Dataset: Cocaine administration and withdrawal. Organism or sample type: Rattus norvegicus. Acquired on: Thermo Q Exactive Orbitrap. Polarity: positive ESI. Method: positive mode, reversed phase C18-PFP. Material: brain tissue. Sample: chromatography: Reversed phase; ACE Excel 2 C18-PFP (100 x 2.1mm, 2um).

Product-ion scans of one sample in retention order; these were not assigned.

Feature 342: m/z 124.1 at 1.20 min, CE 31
57.2|101; 67.2|63; 68.2|81; 79.1|41; 81.1|420; 82.1|44; 95.1|231; 96.2|85; 97.1|98; 101.0|28; 105.2|74; 106.0|221; 107.1|999; 124.0|545

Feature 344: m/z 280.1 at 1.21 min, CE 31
221.2|64; 262.1|999

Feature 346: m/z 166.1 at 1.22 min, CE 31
120.1|25; 124.2|29; 131.0|23; 148.9|999; 150.2|21

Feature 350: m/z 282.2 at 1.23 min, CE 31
150.1|999; 151.2|33; 263.1|51

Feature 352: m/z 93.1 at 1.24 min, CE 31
57.1|137; 75.1|999

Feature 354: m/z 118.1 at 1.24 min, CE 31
72.1|999

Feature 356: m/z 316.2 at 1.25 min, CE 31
119.1|31; 137.1|999; 154.1|920; 298.1|123

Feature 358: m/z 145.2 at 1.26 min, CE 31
84.3|97; 85.2|999; 86.2|62; 99.1|22; 103.2|47; 127.1|448

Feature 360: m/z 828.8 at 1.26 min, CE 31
289.1|44; 293.1|70; 324.9|368; 342.5|44; 416.2|172; 427.2|63; 485.6|88; 486.3|803; 486.9|922; 487.6|34; 501.9|42; 504.2|90; 568.1|181; 586.5|90; 626.4|51; 648.1|165; 648.8|999; 651.8|59; 654.2|48; 677.1|134; 730.5|55; 751.5|39; 759.7|53; 767.5|51; 801.7|33; 810.6|650; 811.4|106; 822.1|45

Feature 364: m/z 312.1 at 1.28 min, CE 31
276.2|42; 294.1|999

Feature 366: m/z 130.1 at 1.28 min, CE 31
84.1|999

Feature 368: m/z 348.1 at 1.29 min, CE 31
119.2|53; 136.1|999; 137.1|58; 268.2|32; 330.1|226; 331.1|26
